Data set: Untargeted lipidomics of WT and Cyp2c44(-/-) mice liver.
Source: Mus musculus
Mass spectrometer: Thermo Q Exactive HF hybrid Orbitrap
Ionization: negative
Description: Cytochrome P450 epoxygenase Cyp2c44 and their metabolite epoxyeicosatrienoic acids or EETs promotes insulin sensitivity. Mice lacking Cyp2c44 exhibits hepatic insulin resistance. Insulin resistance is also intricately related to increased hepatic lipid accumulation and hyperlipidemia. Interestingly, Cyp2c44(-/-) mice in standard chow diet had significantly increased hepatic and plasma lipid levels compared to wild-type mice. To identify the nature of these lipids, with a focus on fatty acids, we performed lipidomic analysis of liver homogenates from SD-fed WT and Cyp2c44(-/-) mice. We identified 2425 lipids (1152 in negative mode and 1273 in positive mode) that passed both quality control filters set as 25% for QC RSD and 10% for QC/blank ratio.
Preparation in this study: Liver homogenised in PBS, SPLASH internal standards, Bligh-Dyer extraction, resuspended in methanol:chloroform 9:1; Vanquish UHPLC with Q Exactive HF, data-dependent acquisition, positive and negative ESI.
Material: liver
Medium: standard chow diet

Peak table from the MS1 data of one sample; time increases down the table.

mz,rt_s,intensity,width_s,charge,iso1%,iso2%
649.381,121,1.3e5,9,-,-,-
439.160,121,1.3e5,7,-,-,-
460.256,121,1.3e5,5,-,-,-
247.134,121,1.3e5,7,-,-,-
618.319,121,1.3e5,13,-,-,-
321.172,121,1.3e5,12,-,-,-
502.271,121,1.2e5,7,-,-,-
227.166,121,1.2e5,5,-,-,-
283.192,122,1.1e6,7,1,18,-
407.170,122,5.8e5,5,-,-,-
295.192,122,4.4e5,5,-,-,-
221.155,122,2.2e5,4,-,-,-
504.284,122,1.3e5,6,-,-,-
265.147,124,1.7e5,23,-,-,-
223.135,125,5.8e5,20,-,-,-
299.877,127,1.1e5,16,-,-,-
225.898,127,1.1e5,16,-,-,-
297.879,129,2.3e5,21,-,-,-
386.941,129,8.6e4,19,-,-,-
289.950,129,8.0e4,28,-,-,-
215.869,130,2.0e5,16,-,-,-
219.846,130,1.7e5,18,-,-,-
217.866,130,1.2e5,18,-,-,-
267.849,130,1.1e5,16,-,-,-
315.834,130,8.0e4,15,-,-,-
255.823,131,5.8e5,19,-,-,-
207.837,131,1.8e5,15,-,-,-
205.840,131,1.8e5,16,-,-,-
265.852,131,1.6e5,16,-,-,-
221.843,131,1.1e5,18,-,-,-
257.820,132,5.3e5,19,-,-,-
259.817,132,1.9e5,18,-,-,-
213.880,135,8.1e4,27,-,-,-
517.320,135,7.8e4,6,-,-,-
377.174,136,1.2e5,14,-,-,-
207.140,137,2.8e5,18,-,-,-
498.932,140,3.0e5,8,-,-,-
301.131,142,3.1e5,18,1,17,-
655.149,142,1.0e5,11,-,-,-
333.208,145,1.4e5,33,-,-,-
307.156,145,1.4e5,13,-,-,-
341.234,146,6.6e5,19,1,22,-
628.326,146,9.1e4,16,-,-,-
226.967,147,2.0e5,78,-,-,-
316.250,147,1.5e5,13,-,-,-
431.185,148,3.8e5,12,1,24,-
540.274,150,1.9e5,19,1,26,-
365.198,150,1.0e5,22,-,-,-
263.166,150,9.6e4,16,-,-,-
313.240,153,8.8e5,29,-,-,-
421.224,153,5.9e5,18,1,25,-
411.195,153,3.0e5,12,1,29,32
353.162,153,1.8e5,13,-,-,-
535.202,154,1.1e5,11,1,43,-
381.266,154,9.7e4,44,-,-,-
489.212,154,7.9e4,11,-,-,-
271.075,155,3.5e5,16,1,15,29
249.150,155,2.2e5,12,1,20,-
438.214,155,1.6e5,12,1,26,-
255.197,157,6.9e5,11,1,16,-
385.152,157,1.6e5,12,1,22,-
355.123,157,1.6e5,10,-,-,-
384.126,157,1.2e5,11,-,-,-
400.121,158,3.1e5,11,1,24,-
314.243,158,1.7e5,26,-,-,-
453.139,158,1.2e5,10,-,-,-
291.198,158,7.8e4,18,-,-,-
517.319,159,9.1e4,14,-,-,-
362.243,160,3.1e5,21,-,-,-
327.219,160,2.7e5,26,1,20,-
311.224,162,1.1e6,30,1,19,-
273.091,163,1.2e5,9,-,-,-
481.206,163,7.6e4,11,-,-,-
373.143,164,6.6e5,10,1,23,30
441.130,164,2.9e5,10,1,21,28
355.250,164,2.1e5,19,1,23,-
363.114,164,1.3e5,9,-,-,-
487.121,164,8.7e4,9,-,-,-
390.133,164,7.6e4,9,-,-,-
359.224,165,1.1e6,12,1,25,-
303.198,165,4.8e5,20,1,22,-
361.240,166,1.2e6,21,-,-,-
425.144,169,1.5e5,11,1,20,-
402.233,169,8.4e4,10,-,-,-
297.154,170,4.0e5,18,1,18,-
265.149,170,3.0e5,11,1,15,-
301.182,170,1.1e5,9,-,-,-
349.203,170,1.0e5,10,-,-,-
337.240,171,4.7e5,12,1,22,-
516.273,171,9.7e4,14,-,-,-
323.224,173,2.4e5,12,1,22,-
257.049,173,9.7e4,8,-,-,-
628.326,174,1.2e5,15,1,30,-
357.209,174,9.9e4,13,-,-,-
279.198,175,4.0e5,12,1,19,-
327.255,175,2.9e5,15,1,21,-
335.224,178,3.4e5,17,1,24,-
540.274,178,2.1e5,13,1,29,-
309.209,180,5.0e5,19,1,19,-
459.232,180,1.5e5,11,1,31,-
239.166,180,1.1e5,11,-,-,-
277.182,180,9.8e4,8,-,-,-
562.958,181,1.7e5,15,-,-,-
373.203,183,1.0e5,12,-,-,-
267.161,184,1.1e5,10,-,-,-
369.266,186,2.3e5,22,1,23,-
413.183,186,2.0e5,9,1,22,-
253.182,186,2.0e5,10,1,18,-
405.229,186,2.0e5,11,1,27,-
225.013,186,1.5e5,112,-,-,-
481.170,186,7.9e4,9,-,-,-
293.213,188,5.0e5,13,-,-,-
337.240,188,4.6e5,12,1,23,-
363.256,188,1.5e5,19,1,30,-
408.223,189,2.0e5,9,1,31,-
294.217,189,9.3e4,14,-,-,-
384.223,190,8.1e4,8,-,-,-
212.911,191,1.0e5,66,-,-,-
325.240,192,7.4e5,12,1,21,-
399.276,192,1.7e5,18,1,23,-
229.181,192,8.1e4,10,-,-,-
315.255,193,2.1e5,10,1,22,-
483.313,194,6.0e5,8,1,34,23
315.198,194,1.4e5,8,-,-,-
610.315,196,1.1e5,8,1,34,-
373.240,197,1.2e5,12,1,22,-
643.290,197,8.6e4,9,1,36,-
295.229,198,1.1e6,11,1,21,-
586.316,198,6.7e5,8,1,33,6
335.224,198,3.4e5,14,-,-,-
336.227,200,8.4e4,12,-,-,-
522.264,202,2.3e5,8,1,28,-
338.243,202,9.4e4,9,-,-,-
455.318,203,1.5e5,9,1,31,-
501.324,203,1.2e5,9,1,34,-
498.264,204,1.2e6,9,1,28,5
436.084,204,8.2e4,7,-,-,-
247.171,206,9.8e4,9,-,-,-
233.155,207,8.8e5,9,1,16,-
544.269,208,6.7e5,9,1,28,6
361.240,208,5.2e5,8,1,25,-
474.263,208,1.0e5,8,-,-,-
419.220,210,1.1e5,9,-,-,-
279.197,210,8.8e4,9,-,-,-
595.289,210,7.7e4,8,1,37,-
586.315,212,2.6e5,7,1,29,-
568.268,213,8.4e5,8,1,31,7
315.255,213,7.9e5,9,1,20,-
522.263,214,1.6e5,8,1,27,-
415.320,214,1.1e5,7,-,-,-
363.255,214,9.1e4,11,-,-,-
309.175,215,1.5e5,9,-,-,-
375.120,215,9.0e4,7,-,-,-
271.065,215,8.0e4,6,-,-,-
403.226,215,7.8e4,9,-,-,-
562.315,216,9.8e5,11,1,29,5
339.255,216,3.2e5,11,1,21,-
321.221,216,1.5e5,9,-,-,-
498.263,218,7.6e5,7,1,26,-
459.232,218,2.2e5,7,1,26,-
578.289,218,2.2e5,7,1,32,-
475.307,218,2.0e5,9,1,30,-
555.273,219,3.6e5,7,1,28,-
303.198,219,2.6e5,10,1,23,-
475.264,219,1.9e5,11,1,26,-
311.143,220,3.5e5,9,1,20,33
443.154,220,3.1e5,9,1,30,-
442.146,220,2.9e5,9,-,-,-
275.166,220,2.5e5,9,1,17,-
379.206,220,2.2e5,7,1,28,37
411.216,220,1.8e5,9,1,24,-
325.218,220,1.5e5,9,-,-,-
612.954,220,1.1e5,10,-,-,-
687.464,220,1.0e5,6,-,-,-
426.151,220,9.6e4,7,1,33,-
477.251,220,9.5e4,15,-,-,-
395.200,221,2.7e5,11,1,23,35
405.229,223,7.3e5,11,1,22,-
552.274,223,1.9e5,7,1,34,-
473.216,223,1.3e5,10,-,-,-
422.220,223,8.6e4,11,1,37,-
570.283,223,8.3e4,7,-,-,-
544.269,224,3.8e5,8,1,26,-
474.263,224,3.1e5,7,-,-,-
497.274,224,1.3e5,12,-,-,-
479.284,224,9.3e4,6,-,-,-
359.224,225,6.0e5,11,1,26,-
248.961,225,1.3e5,52,-,-,-
344.281,225,1.2e5,7,-,-,-
286.945,227,2.6e5,8,1,13,91
363.216,227,2.5e5,12,1,22,-
378.151,227,1.1e5,8,-,-,-
290.939,227,8.3e4,7,-,-,-
434.237,228,8.9e5,7,1,28,-
512.300,228,6.8e5,7,1,27,6
591.463,228,1.0e5,12,-,-,-
554.289,228,9.2e4,6,-,-,-
441.138,228,7.7e4,7,-,-,-
538.316,230,5.3e5,7,1,31,7
395.154,230,4.8e5,9,1,22,-
